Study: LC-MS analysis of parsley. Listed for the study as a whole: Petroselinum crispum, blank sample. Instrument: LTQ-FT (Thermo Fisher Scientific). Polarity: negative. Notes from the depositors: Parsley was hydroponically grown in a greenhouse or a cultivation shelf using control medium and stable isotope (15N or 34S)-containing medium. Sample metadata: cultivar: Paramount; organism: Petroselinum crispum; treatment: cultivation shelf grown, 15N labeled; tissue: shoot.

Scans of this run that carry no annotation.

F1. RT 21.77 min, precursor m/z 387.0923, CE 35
mass/charge & Abund \\
152.985 & 6 \\
197.137 & 5 \\
224.957 & 9 \\
267.154 & 3 \\
339.228 & 10 \\
340.269 & 64 \\
341.265 & 100 \\

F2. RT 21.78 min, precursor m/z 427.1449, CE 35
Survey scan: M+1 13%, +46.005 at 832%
mass/charge & Abund \\
251.114 & 2 \\
273.122 & 3 \\
303.118 & 4 \\
310.980 & 8 \\
339.161 & 100 \\
367.444 & 5 \\
381.263 & 60 \\
393.299 & 7 \\
409.066 & 44 \\

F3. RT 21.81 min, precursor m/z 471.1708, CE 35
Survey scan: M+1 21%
mass/charge & Abund \\
245.236 & 4 \\
263.203 & 3 \\
295.262 & 3 \\
303.139 & 3 \\
337.002 & 2 \\
339.147 & 22 \\
341.158 & 19 \\
378.990 & 3 \\
384.983 & 38 \\
387.055 & 98 \\
424.756 & 100 \\
425.416 & 19 \\
453.203 & 7 \\

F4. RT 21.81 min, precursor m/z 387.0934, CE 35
mass/charge & Abund \\
137.994 & 2 \\
153.071 & 16 \\
197.104 & 7 \\
225.045 & 23 \\
267.024 & 8 \\
339.255 & 5 \\
340.183 & 8 \\
341.232 & 100 \\

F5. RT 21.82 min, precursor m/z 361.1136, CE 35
mass/charge & Abund \\
134.971 & 20 \\
146.987 & 3 \\
152.964 & 57 \\
156.905 & 3 \\
174.905 & 4 \\
181.083 & 2 \\
206.951 & 3 \\
231.020 & 4 \\
237.268 & 3 \\
244.995 & 5 \\
268.892 & 11 \\
273.283 & 3 \\
301.051 & 5 \\
315.036 & 100 \\
343.168 & 9 \\

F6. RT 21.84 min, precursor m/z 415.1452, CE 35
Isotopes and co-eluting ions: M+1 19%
mass/charge & Abund \\
339.166 & 26 \\
369.260 & 100 \\
397.272 & 6 \\

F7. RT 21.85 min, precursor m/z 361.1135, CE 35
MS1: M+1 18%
mass/charge & Abund \\
134.909 & 16 \\
152.988 & 65 \\
269.009 & 13 \\
288.972 & 2 \\
315.081 & 100 \\
343.004 & 9 \\

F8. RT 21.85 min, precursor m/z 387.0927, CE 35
mass/charge & Abund \\
153.046 & 8 \\
197.094 & 3 \\
225.102 & 11 \\
267.118 & 5 \\
339.399 & 15 \\
340.234 & 78 \\
341.164 & 100 \\

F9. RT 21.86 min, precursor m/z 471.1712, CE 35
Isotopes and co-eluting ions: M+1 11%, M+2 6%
mass/charge & Abund \\
251.116 & 6 \\
257.091 & 3 \\
308.850 & 3 \\
321.292 & 3 \\
329.038 & 4 \\
335.063 & 5 \\
339.109 & 30 \\
341.095 & 33 \\
384.976 & 18 \\
387.118 & 65 \\
424.970 & 100 \\

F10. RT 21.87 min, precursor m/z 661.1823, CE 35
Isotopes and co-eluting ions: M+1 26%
mass/charge & Abund \\
279.158 & 3 \\
339.137 & 4 \\
375.168 & 2 \\
393.182 & 3 \\
411.345 & 4 \\
435.375 & 8 \\
453.121 & 7 \\
471.311 & 48 \\
495.310 & 4 \\
513.243 & 16 \\
549.576 & 3 \\
567.235 & 15 \\
585.360 & 42 \\
601.239 & 10 \\
611.268 & 3 \\
617.324 & 6 \\
619.101 & 3 \\
629.365 & 100 \\
643.246 & 28 \\

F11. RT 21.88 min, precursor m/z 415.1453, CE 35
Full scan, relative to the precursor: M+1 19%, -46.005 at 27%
mass/charge & Abund \\
339.263 & 58 \\
341.356 & 3 \\
369.200 & 100 \\

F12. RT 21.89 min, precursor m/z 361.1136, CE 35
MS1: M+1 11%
mass/charge & Abund \\
134.986 & 45 \\
152.977 & 64 \\
190.959 & 4 \\
207.017 & 5 \\
248.873 & 2 \\
254.949 & 3 \\
257.132 & 2 \\
268.960 & 24 \\
285.077 & 2 \\
289.139 & 7 \\
314.999 & 100 \\
317.053 & 5 \\
342.873 & 5 \\

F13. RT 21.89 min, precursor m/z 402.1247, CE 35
mass/charge & Abund \\
269.880 & 13 \\
309.840 & 2 \\
312.280 & 10 \\
356.091 & 100 \\
373.972 & 15 \\
383.928 & 31 \\

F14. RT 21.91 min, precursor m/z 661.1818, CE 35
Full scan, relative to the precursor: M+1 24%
mass/charge & Abund \\
245.041 & 4 \\
403.242 & 3 \\
411.273 & 2 \\
435.249 & 6 \\
445.463 & 2 \\
453.047 & 2 \\
471.287 & 90 \\
495.415 & 5 \\
513.144 & 18 \\
525.444 & 7 \\
549.218 & 2 \\
555.415 & 2 \\
567.430 & 19 \\
585.352 & 66 \\
601.391 & 10 \\
611.433 & 6 \\
615.104 & 3 \\
617.057 & 6 \\
619.415 & 7 \\
629.319 & 100 \\
643.355 & 46 \\

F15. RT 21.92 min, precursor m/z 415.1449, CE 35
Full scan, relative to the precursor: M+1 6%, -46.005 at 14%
mass/charge & Abund \\
190.919 & 5 \\
339.238 & 92 \\
346.944 & 2 \\
369.209 & 100 \\
397.080 & 5 \\

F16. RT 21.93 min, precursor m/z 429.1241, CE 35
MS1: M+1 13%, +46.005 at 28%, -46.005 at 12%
mass/charge & Abund \\
167.030 & 4 \\
267.145 & 2 \\
296.903 & 3 \\
332.186 & 3 \\
339.220 & 80 \\
340.378 & 2 \\
341.223 & 18 \\
371.197 & 3 \\
383.212 & 100 \\
385.974 & 2 \\
411.365 & 4 \\

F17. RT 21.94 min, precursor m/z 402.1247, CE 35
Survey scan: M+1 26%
mass/charge & Abund \\
153.004 & 75 \\
246.920 & 10 \\
305.239 & 100 \\
318.899 & 12 \\
331.208 & 50 \\
339.409 & 10 \\
357.068 & 39 \\
358.263 & 67 \\
359.396 & 15 \\
373.255 & 19 \\
385.055 & 92 \\

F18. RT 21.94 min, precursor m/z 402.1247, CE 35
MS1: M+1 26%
mass/charge & Abund \\
217.011 & 9 \\
226.278 & 27 \\
247.050 & 7 \\
287.171 & 15 \\
310.350 & 9 \\
311.965 & 14 \\
315.258 & 23 \\
317.992 & 13 \\
356.142 & 100 \\
383.182 & 10 \\
384.149 & 9 \\

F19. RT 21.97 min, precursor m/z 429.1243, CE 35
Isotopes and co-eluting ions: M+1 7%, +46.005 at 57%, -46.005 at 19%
mass/charge & Abund \\
167.040 & 3 \\
266.998 & 3 \\
297.149 & 4 \\
339.247 & 52 \\
341.261 & 11 \\
383.258 & 100 \\
411.353 & 2 \\

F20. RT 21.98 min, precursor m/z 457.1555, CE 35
mass/charge & Abund \\
191.088 & 7 \\
232.971 & 6 \\
277.273 & 4 \\
295.138 & 6 \\
303.289 & 4 \\
307.156 & 9 \\
310.985 & 5 \\
323.192 & 4 \\
325.064 & 4 \\
325.986 & 3 \\
339.237 & 100 \\
355.309 & 14 \\
365.111 & 15 \\
367.190 & 22 \\
369.124 & 11 \\
381.373 & 10 \\
383.395 & 19 \\
391.217 & 6 \\
395.037 & 16 \\
410.931 & 73 \\
421.229 & 12 \\

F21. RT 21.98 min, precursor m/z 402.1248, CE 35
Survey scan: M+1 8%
mass/charge & Abund \\
134.025 & 13 \\
137.979 & 17 \\
166.923 & 9 \\
275.054 & 26 \\
285.137 & 4 \\
290.297 & 6 \\
329.754 & 9 \\
356.020 & 100 \\
358.168 & 18 \\
373.819 & 24 \\

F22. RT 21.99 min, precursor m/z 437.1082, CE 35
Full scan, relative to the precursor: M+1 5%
mass/charge & Abund \\
174.847 & 12 \\
181.175 & 12 \\
257.223 & 22 \\
273.198 & 4 \\
275.111 & 54 \\
289.041 & 10 \\
305.088 & 8 \\
340.974 & 5 \\
349.972 & 11 \\
351.226 & 7 \\
353.067 & 25 \\
361.225 & 43 \\
373.327 & 5 \\
375.058 & 3 \\
377.298 & 20 \\
382.170 & 23 \\
389.065 & 9 \\
391.034 & 98 \\
393.294 & 36 \\
400.439 & 8 \\
401.368 & 7 \\
407.435 & 9 \\
417.332 & 20 \\
419.258 & 100 \\

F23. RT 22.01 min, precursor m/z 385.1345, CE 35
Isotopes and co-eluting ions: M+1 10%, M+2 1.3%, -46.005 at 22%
mass/charge & Abund \\
339.169 & 100 \\

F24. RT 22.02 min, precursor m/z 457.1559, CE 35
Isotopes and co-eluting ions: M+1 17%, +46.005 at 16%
mass/charge & Abund \\
193.070 & 9 \\
274.705 & 12 \\
303.276 & 8 \\
308.925 & 4 \\
339.198 & 100 \\
341.257 & 5 \\
369.110 & 10 \\
390.830 & 3 \\
394.449 & 4 \\
408.345 & 5 \\
411.225 & 69 \\
412.922 & 6 \\

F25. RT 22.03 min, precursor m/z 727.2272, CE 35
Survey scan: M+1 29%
mass/charge & Abund \\
224.789 & 4 \\
387.168 & 100 \\
580.889 & 2 \\
603.248 & 3 \\

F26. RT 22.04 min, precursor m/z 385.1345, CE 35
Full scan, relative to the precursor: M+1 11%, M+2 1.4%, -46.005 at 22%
mass/charge & Abund \\
339.173 & 100 \\

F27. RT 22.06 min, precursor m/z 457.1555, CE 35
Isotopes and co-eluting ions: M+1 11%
mass/charge & Abund \\
184.946 & 15 \\
232.980 & 12 \\
235.221 & 14 \\
281.241 & 23 \\
308.136 & 58 \\
310.825 & 15 \\
319.314 & 20 \\
324.909 & 36 \\
339.167 & 100 \\
345.214 & 16 \\
353.234 & 19 \\
365.859 & 12 \\
367.110 & 16 \\
382.939 & 8 \\
393.018 & 11 \\
394.371 & 29 \\
399.175 & 10 \\
408.345 & 52 \\
411.171 & 81 \\
413.205 & 61 \\
439.204 & 45 \\
440.523 & 24 \\

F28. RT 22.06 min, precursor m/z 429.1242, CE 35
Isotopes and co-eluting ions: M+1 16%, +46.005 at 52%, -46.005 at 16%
mass/charge & Abund \\
148.986 & 10 \\
167.140 & 9 \\
267.031 & 4 \\
275.238 & 2 \\
296.828 & 11 \\
339.235 & 74 \\
341.149 & 12 \\
365.189 & 5 \\
383.216 & 100 \\
385.030 & 3 \\
385.895 & 3 \\
411.076 & 5 \\

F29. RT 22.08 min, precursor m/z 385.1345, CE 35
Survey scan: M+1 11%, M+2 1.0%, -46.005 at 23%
mass/charge & Abund \\
339.180 & 100 \\

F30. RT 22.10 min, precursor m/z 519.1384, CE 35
mass/charge & Abund \\
281.339 & 15 \\
315.273 & 24 \\
341.080 & 32 \\
356.881 & 31 \\
387.100 & 100 \\
388.256 & 19 \\
407.158 & 22 \\
435.460 & 73 \\
